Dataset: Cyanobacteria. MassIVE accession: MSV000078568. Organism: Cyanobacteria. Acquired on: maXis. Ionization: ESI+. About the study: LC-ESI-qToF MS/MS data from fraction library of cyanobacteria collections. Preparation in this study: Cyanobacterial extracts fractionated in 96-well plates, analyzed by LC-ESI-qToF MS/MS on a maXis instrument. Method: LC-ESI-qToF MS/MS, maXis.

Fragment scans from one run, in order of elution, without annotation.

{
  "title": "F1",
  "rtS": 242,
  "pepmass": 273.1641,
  "mz": [271.186,271.123,271.072,257.187,251.721,234.953,230.888,229.114,214.990,195.103,194.993,155.912,154.934,143.086,137.096,135.104,112.900,97.063],
  "abundance": [0.52,0.52,0.91,0.57,0.64,0.54,0.54,0.63,0.58,1.00,0.64,0.55,0.54,0.55,0.61,0.58,0.58,0.54]
}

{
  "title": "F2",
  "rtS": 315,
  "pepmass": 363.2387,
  "mz": [361.230,361.160,311.164,308.226,304.912,299.225,287.311,286.960,282.910,278.916,276.154,270.901,262.068,260.260,226.979,183.015,143.884,135.004],
  "abundance": [1.00,0.73,0.38,0.41,0.39,0.41,0.41,0.50,0.51,0.38,0.46,0.48,0.42,0.44,0.38,0.54,0.57,0.39]
}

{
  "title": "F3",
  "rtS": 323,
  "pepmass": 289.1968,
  "mz": [287.315,287.254,286.309,249.157,220.931,217.991,214.013,209.113,205.094,200.861,195.170,191.003,170.954,165.070,155.058,144.105,140.958],
  "abundance": [0.64,0.59,1.00,0.59,0.61,0.67,0.62,0.91,0.84,0.56,0.61,0.58,0.59,0.67,0.58,0.78,0.66]
}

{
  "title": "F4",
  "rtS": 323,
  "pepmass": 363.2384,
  "mz": [361.161,361.101,329.168,321.111,286.897,286.316,278.176,273.778,271.226,267.069,251.181,209.101,192.936,164.075,158.961,129.070,113.097],
  "abundance": [1.00,0.55,0.43,0.49,0.42,0.80,0.48,0.67,0.45,0.47,0.48,0.45,0.45,0.46,0.51,0.47,0.53]
}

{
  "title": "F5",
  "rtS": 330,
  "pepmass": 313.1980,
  "mz": [291.099,283.141,265.157,261.222,260.932,250.044,244.947,237.117,235.059,234.111,232.953,227.112,216.827,214.911,150.063,149.057,137.056,77.997],
  "abundance": [0.61,0.58,0.55,0.68,0.59,0.66,0.62,0.58,0.68,0.59,0.61,0.83,0.58,0.61,0.73,1.00,0.65,0.54]
}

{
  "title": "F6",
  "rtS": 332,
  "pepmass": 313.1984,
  "mz": [311.179,311.102,307.926,266.030,249.899,235.038,232.919,230.889,214.929,211.022,203.036,187.864,149.060,136.124,107.087,106.036,101.002,94.899],
  "abundance": [0.41,0.66,0.47,0.73,0.47,0.47,0.41,0.45,0.47,0.46,0.51,0.46,1.00,0.39,0.58,0.58,0.48,0.57]
}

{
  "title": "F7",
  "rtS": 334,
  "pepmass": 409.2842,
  "mz": [407.167,391.232,390.183,389.043,388.149,373.919,372.166,355.213,352.286,343.245,279.151,273.143,255.269,249.873,237.040,192.011,185.135,173.076],
  "abundance": [0.32,0.38,0.33,0.35,0.37,0.34,0.35,0.38,0.35,0.33,1.00,0.35,0.45,0.37,0.47,0.41,0.34,0.38]
}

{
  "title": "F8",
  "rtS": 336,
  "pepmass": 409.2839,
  "mz": [390.139,377.193,371.159,351.144,335.094,309.219,305.973,292.264,282.173,281.170,280.160,279.153,278.305,236.134,200.948,197.085,184.975,135.085],
  "abundance": [0.16,0.19,0.16,0.18,0.19,0.21,0.16,0.16,0.18,0.92,0.58,1.00,0.20,0.18,0.22,0.18,0.19,0.19]
}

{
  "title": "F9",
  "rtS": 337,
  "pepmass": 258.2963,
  "mz": [256.310,256.266,254.132,245.177,241.863,240.154,233.150,203.876,202.996,184.970,178.986,166.128,163.973,145.126,142.021,113.130,112.855,100.934],
  "abundance": [0.88,0.94,0.86,0.98,0.80,0.82,0.82,0.98,0.92,0.90,0.98,0.90,0.82,0.96,0.98,0.92,0.98,1.00]
}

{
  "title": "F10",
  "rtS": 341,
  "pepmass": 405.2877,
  "mz": [403.359,403.244,362.103,351.256,340.232,305.203,281.169,280.165,279.153,277.164,276.171,244.865,237.146,209.141,194.129,193.121,174.946,107.927],
  "abundance": [0.52,1.00,0.45,0.44,0.52,0.48,0.53,0.59,1.00,0.51,0.65,0.46,0.53,0.45,0.56,0.48,0.49,0.54]
}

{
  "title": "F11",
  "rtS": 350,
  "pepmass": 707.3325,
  "mz": [639.844,599.151,592.936,470.758,448.744,385.233,366.201,366.137,365.136,364.249,363.248,363.183,362.236,361.240,343.231,334.828,226.949,149.956],
  "abundance": [0.08,0.06,0.05,0.06,0.05,0.05,0.08,0.38,1.00,0.05,0.09,0.06,0.05,0.06,0.06,0.05,0.10,0.06]
}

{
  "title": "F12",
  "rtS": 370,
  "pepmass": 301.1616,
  "mz": [299.194,296.183,287.202,262.973,259.281,258.276,258.148,256.938,246.090,245.087,237.917,218.199,218.105,211.210,204.889,197.976,172.101,162.985],
  "abundance": [1.00,0.58,0.51,0.51,0.54,0.80,0.59,0.42,0.54,0.48,0.54,0.53,0.61,0.45,0.42,0.52,0.58,0.58]
}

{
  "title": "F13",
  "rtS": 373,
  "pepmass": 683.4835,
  "mz": [679.738,674.683,580.772,563.766,550.314,403.243,402.239,393.286,393.115,363.874,343.232,309.198,301.138,287.844,267.043,225.211,222.047,215.989],
  "abundance": [0.74,0.86,0.88,0.72,0.82,0.75,0.84,1.00,0.72,0.82,0.93,0.86,1.00,0.74,0.77,0.74,0.86,0.72]
}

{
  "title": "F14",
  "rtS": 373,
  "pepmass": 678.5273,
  "mz": [597.349,569.793,557.278,527.702,473.235,446.820,430.939,402.225,401.225,399.248,380.226,367.241,343.157,326.702,302.157,247.094,175.958],
  "abundance": [0.91,0.77,0.71,0.96,0.62,0.68,0.64,0.88,0.55,0.73,0.70,1.00,0.95,0.88,0.68,0.80,0.98]
}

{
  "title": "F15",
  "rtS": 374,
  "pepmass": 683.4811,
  "mz": [681.546,650.764,609.793,586.287,575.280,529.052,459.295,447.759,428.769,402.237,401.235,391.206,375.252,375.198,372.174,327.221,243.121,156.076],
  "abundance": [0.71,0.57,0.60,0.61,0.64,0.63,0.60,0.61,0.73,0.61,1.00,0.66,0.69,0.64,0.74,0.64,0.57,0.70]
}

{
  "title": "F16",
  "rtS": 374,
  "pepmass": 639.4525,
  "mz": [599.989,553.321,552.946,460.815,436.880,371.169,370.920,362.245,347.164,284.827,277.181,227.949,227.118,213.115,200.094,186.089,170.092,118.002],
  "abundance": [0.75,0.81,0.75,0.75,0.77,0.83,0.79,0.75,0.74,0.87,0.83,0.83,0.77,1.00,0.85,0.87,0.87,0.98]
}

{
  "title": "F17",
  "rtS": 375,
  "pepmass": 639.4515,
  "mz": [551.912,545.772,541.026,537.338,450.889,398.987,361.234,359.857,359.215,310.799,243.118,241.118,226.949,218.068,215.086,165.091,164.151,135.053],
  "abundance": [0.66,0.68,0.82,0.75,0.68,1.00,0.65,0.75,0.86,0.69,0.82,0.69,0.68,0.74,0.65,0.71,0.68,0.65]
}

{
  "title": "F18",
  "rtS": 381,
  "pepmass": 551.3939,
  "mz": [510.877,496.859,491.965,483.189,466.278,465.252,456.144,345.961,287.156,271.068,235.114,221.120,214.118,208.017,202.104,185.081,155.078,136.972],
  "abundance": [0.90,0.84,0.78,0.78,0.83,0.86,0.81,0.83,0.84,0.88,0.76,1.00,0.74,0.76,0.76,0.84,0.91,0.98]
}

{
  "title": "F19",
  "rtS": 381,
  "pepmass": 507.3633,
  "mz": [450.817,435.242,431.142,422.238,381.202,350.894,348.208,317.785,306.924,303.146,266.923,214.855,188.066,177.111,158.973,142.061,130.006,120.866],
  "abundance": [0.85,0.80,0.87,0.82,0.89,0.76,0.87,0.76,0.93,0.72,1.00,0.83,0.82,0.87,0.87,0.85,0.78,0.83]
}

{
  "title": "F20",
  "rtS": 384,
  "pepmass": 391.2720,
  "mz": [389.230,376.224,375.225,375.040,373.232,367.680,348.256,331.226,307.887,297.998,292.931,289.122,273.011,245.114,200.114,193.082,174.102,124.941],
  "abundance": [0.88,0.67,0.65,0.72,1.00,0.68,0.65,0.65,0.61,0.70,0.71,0.61,0.62,0.75,0.61,0.64,0.74,0.81]
}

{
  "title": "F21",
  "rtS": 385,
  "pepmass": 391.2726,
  "mz": [389.267,389.157,359.136,352.809,347.272,345.927,330.371,305.169,300.804,295.194,281.054,232.928,229.249,191.146,159.966,153.106,152.946,149.019],
  "abundance": [0.48,0.55,0.64,0.51,0.59,0.56,0.52,0.78,0.64,0.56,0.62,0.62,0.49,0.52,0.54,0.60,0.61,1.00]
}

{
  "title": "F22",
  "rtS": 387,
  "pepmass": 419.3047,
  "mz": [417.288,417.149,417.096,405.259,357.817,353.254,344.223,335.979,333.191,307.178,306.174,305.861,275.130,261.160,244.868,230.154,189.172,99.047],
  "abundance": [0.66,0.65,0.76,0.71,0.71,0.74,0.66,0.73,0.84,0.69,0.77,0.63,0.71,1.00,0.77,0.74,0.73,0.73]
}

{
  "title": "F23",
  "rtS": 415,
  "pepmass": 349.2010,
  "mz": [347.247,347.207,347.132,333.243,329.720,315.119,309.200,306.214,305.212,245.831,235.144,220.135,201.081,174.898,156.090,147.115,124.006,123.086],
  "abundance": [0.32,0.25,0.19,0.31,0.18,0.22,0.25,0.26,1.00,0.16,0.22,0.17,0.19,0.25,0.22,0.20,0.18,0.18]
}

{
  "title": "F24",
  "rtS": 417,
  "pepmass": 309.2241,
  "mz": [276.206,271.983,267.017,237.230,236.106,233.043,207.143,183.031,177.124,170.926,157.096,153.089,133.098,133.011],
  "abundance": [0.80,0.82,0.73,0.88,0.78,0.80,0.80,0.73,0.92,1.00,1.00,0.98,0.96,0.80]
}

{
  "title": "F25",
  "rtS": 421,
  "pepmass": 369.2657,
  "mz": [367.355,367.146,366.376,353.196,352.230,344.127,323.222,321.164,320.266,319.188,287.176,277.178,275.209,258.283,220.085,204.886,204.146,163.107],
  "abundance": [0.75,0.72,0.72,0.75,0.77,0.77,0.88,0.73,0.73,0.85,0.78,0.70,0.82,0.92,1.00,0.88,0.75,0.70]
}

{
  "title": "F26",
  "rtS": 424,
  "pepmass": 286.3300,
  "mz": [284.329,284.293,271.032,268.298,231.169,227.925,220.935,200.103,176.148,149.096,144.101],
  "abundance": [1.00,0.19,0.18,0.26,0.22,0.18,0.51,0.16,0.17,0.17,0.19]
}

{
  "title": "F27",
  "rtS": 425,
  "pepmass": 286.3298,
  "mz": [284.330,284.288,269.298,268.295,255.107,247.153,243.040,240.932,229.095,218.164,217.126,216.923,185.972,181.902,172.114,163.143,143.100,109.102],
  "abundance": [1.00,0.20,0.22,0.18,0.16,0.22,0.19,0.16,0.19,0.16,0.22,0.20,0.16,0.16,0.17,0.16,0.18,0.20]
}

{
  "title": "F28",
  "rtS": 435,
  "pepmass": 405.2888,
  "mz": [403.253,402.277,391.942,378.277,371.246,355.263,334.075,329.977,327.109,314.177,305.187,295.003,283.214,282.909,279.126,249.195,186.938,123.068],
  "abundance": [0.68,0.77,0.82,0.73,0.77,0.68,0.64,0.79,0.64,0.65,1.00,0.59,0.85,0.71,0.59,0.61,0.76,0.65]
}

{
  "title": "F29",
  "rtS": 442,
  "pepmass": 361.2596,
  "mz": [359.221,343.220,315.189,314.844,303.195,286.308,275.160,274.191,259.202,236.133,235.131,233.150,226.950,223.127,197.121,196.131,189.123,110.048],
  "abundance": [0.19,0.17,0.53,0.15,0.16,0.22,0.20,0.91,0.15,0.21,1.00,0.23,0.22,0.16,0.16,0.15,0.15,0.16]
}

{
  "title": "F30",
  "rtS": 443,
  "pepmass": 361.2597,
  "mz": [344.237,343.221,316.192,315.191,303.189,275.194,274.188,273.176,271.160,247.169,236.135,235.130,234.158,232.138,223.129,193.066,121.026,118.976],
  "abundance": [0.14,0.44,0.20,0.84,0.20,0.14,0.75,0.12,0.13,0.14,0.14,1.00,0.37,0.33,0.11,0.13,0.19,0.11]
}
